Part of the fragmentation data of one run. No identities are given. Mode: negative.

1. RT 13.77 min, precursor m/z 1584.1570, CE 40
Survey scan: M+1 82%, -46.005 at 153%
{"moz": [242.0634, 415.2647, 419.2559, 701.5134, 702.5152, 754.5757, 788.5450, 789.5425, 840.6074, 1337.5488],
 "abundance": [9.9, 6.1, 7.0, 40.8, 8.5, 23.7, 100.0, 13.7, 9.5, 6.4]}

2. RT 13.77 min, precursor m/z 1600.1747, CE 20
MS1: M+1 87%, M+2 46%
{"moz": [745.5513, 780.5824, 788.5443, 803.6093, 804.5775, 814.5944, 830.5920, 831.5922, 840.6100, 1600.1749],
 "abundance": [12.4, 10.4, 100.0, 11.7, 9.0, 30.1, 19.2, 14.4, 18.2, 54.2]}

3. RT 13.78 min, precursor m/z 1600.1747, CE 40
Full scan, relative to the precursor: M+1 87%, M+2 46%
{"moz": [419.2555, 641.4723, 701.5099, 744.5506, 754.5673, 770.5698, 780.5920, 788.5435, 789.5422, 804.5812],
 "abundance": [12.6, 9.7, 26.0, 12.0, 21.2, 24.6, 14.1, 100.0, 10.9, 9.3]}

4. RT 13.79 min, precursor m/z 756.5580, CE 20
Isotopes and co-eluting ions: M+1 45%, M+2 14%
{"moz": [267.2321, 281.2484, 282.2458, 295.2619, 296.2676, 332.2638, 510.1211, 528.9951, 572.9880, 756.5533],
 "abundance": [24.6, 100.0, 19.4, 43.3, 10.4, 8.8, 7.8, 8.1, 10.7, 87.2]}

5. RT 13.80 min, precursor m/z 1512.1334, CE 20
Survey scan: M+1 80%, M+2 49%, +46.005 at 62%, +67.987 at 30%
{"moz": [677.9859, 700.5274, 726.5528, 742.5366, 750.5485, 751.5463, 752.5453, 768.5616, 1488.0908, 1512.1387],
 "abundance": [10.7, 48.4, 11.9, 31.5, 12.2, 12.4, 14.2, 23.6, 9.6, 100.0]}

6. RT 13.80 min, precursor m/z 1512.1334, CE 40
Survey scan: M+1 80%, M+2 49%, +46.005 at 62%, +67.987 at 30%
{"moz": [281.2493, 700.5253, 701.5239, 724.5212, 726.5415, 727.5384, 742.5405, 752.5590, 788.5390, 1358.5109],
 "abundance": [27.6, 100.0, 9.8, 8.5, 37.1, 8.6, 24.6, 10.5, 9.4, 8.6]}

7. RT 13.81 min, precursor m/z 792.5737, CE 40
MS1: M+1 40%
{"moz": [224.0673, 241.2176, 255.2324, 269.2473, 270.2519, 283.2649, 285.2742, 480.3057, 482.9755, 544.0035],
 "abundance": [35.5, 100.0, 52.9, 47.9, 25.6, 34.8, 36.8, 22.3, 24.1, 20.8]}

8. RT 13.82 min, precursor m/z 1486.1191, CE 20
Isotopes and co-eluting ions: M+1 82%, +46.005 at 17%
{"moz": [281.2514, 700.5284, 701.5289, 726.5405, 727.5535, 728.5469, 739.5528, 742.5323, 743.5446, 1486.1189],
 "abundance": [8.4, 100.0, 6.3, 20.1, 8.7, 4.4, 5.8, 5.4, 8.6, 76.6]}

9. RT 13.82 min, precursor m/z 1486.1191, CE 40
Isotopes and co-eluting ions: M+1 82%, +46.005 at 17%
{"moz": [281.2461, 700.5283, 701.5329, 726.5410],
 "abundance": [24.4, 100.0, 7.5, 10.7]}

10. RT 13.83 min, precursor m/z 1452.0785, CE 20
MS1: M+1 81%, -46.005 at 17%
{"moz": [700.5303, 701.5298, 750.5416, 751.5464, 1452.0875],
 "abundance": [34.1, 7.2, 100.0, 7.0, 6.5]}

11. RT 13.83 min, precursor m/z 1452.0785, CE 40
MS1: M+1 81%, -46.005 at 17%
{"moz": [281.2489, 290.0856, 303.2321, 464.3148, 657.6882, 700.5286, 750.5432, 751.5416, 954.0184, 1255.0953],
 "abundance": [8.3, 10.9, 25.5, 10.7, 8.8, 98.5, 100.0, 9.6, 9.2, 8.6]}

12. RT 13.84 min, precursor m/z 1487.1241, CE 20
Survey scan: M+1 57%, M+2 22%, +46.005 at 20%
{"moz": [281.2461, 675.5125, 700.5296, 701.5336, 717.5165, 768.5440, 794.0404, 804.9928, 1410.6893, 1487.1240],
 "abundance": [3.8, 3.2, 29.5, 46.3, 3.0, 9.5, 3.0, 5.0, 8.9, 100.0]}

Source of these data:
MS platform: Agilent 6560 Ion Mobility
Preparation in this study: Cell lysis, methanol protein precipitation, MTBE liquid-liquid extraction with SPLASH LIPIDOMIX; hydrophobic phase analysed by reversed-phase LC-MS (Hypersil GOLD aQ) on Agilent 6560 ion mobility, negative mode.
Method: negative mode, DDA, reversed phase lipidomics
Run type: pooled QC
Sample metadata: material: Kidney; chromatography: Reversed phase; Thermo Hypersil GOLD aQ (100 x 2.1mm,1.9um)
Data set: Hypertonic stress promotes intracellular lipid accumulation via glutamine anaplerosis
Repository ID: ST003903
